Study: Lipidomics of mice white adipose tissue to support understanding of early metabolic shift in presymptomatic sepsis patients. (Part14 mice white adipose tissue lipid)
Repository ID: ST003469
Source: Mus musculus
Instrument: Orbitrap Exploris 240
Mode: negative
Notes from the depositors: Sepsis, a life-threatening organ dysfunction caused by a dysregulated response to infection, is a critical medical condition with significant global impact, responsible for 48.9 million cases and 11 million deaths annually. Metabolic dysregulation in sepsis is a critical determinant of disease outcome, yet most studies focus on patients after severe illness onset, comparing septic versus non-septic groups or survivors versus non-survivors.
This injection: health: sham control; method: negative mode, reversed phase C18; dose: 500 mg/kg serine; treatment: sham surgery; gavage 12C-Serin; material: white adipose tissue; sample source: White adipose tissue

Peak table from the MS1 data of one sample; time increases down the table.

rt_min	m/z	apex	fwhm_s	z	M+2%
5.35	891.008	2.9e5	5	1	94
5.35	802.121	1.9e5	5	1	95
5.35	946.020	1.2e5	6	1	104
5.35	557.816	9.3e4	24	-	-
5.35	956.050	9.3e4	7	-	-
5.35	227.492	9.1e4	6	-	-
5.35	905.051	8.9e4	6	-	-
5.36	876.038	3.8e5	6	1	-
5.36	221.025	2.5e5	80	-	-
5.36	928.014	1.5e5	3	1	93
5.36	729.177	1.3e5	11	-	-
5.36	308.908	1.1e5	69	-	-
5.36	420.841	1.0e5	6	-	-
5.36	906.052	8.9e4	7	-	-
5.37	901.037	2.0e5	6	-	-
5.37	313.968	1.2e5	77	-	-
5.37	299.866	9.3e4	77	-	-
5.37	799.141	8.9e4	12	1	-
5.38	818.066	1.0e5	16	-	-
5.39	221.842	4.4e5	78	-	-
5.39	255.822	1.8e5	76	-	-
5.39	745.550	9.5e4	6	1	-
5.42	934.082	9.4e4	5	1	67
5.42	924.057	8.7e4	7	-	-
5.45	846.155	1.6e5	6	1	-
5.45	835.047	1.5e5	5	1	87
5.45	838.122	9.0e4	6	1	-
5.46	893.155	8.1e5	5	1	72
5.46	842.127	3.8e5	6	1	48
5.46	1028.049	3.7e5	7	1	97
5.46	803.105	2.5e5	5	1	60
5.46	956.150	2.2e5	5	1	78
5.46	1018.020	2.1e5	6	1	-
5.46	820.073	2.1e5	7	1	-
5.46	845.077	1.8e5	6	1	75
5.46	785.180	1.8e5	6	1	66
5.46	929.132	1.5e5	6	1	-
5.46	1438.302	1.4e5	5	1	-
5.46	1430.273	1.2e5	4	1	56
5.46	810.037	1.2e5	15	1	-
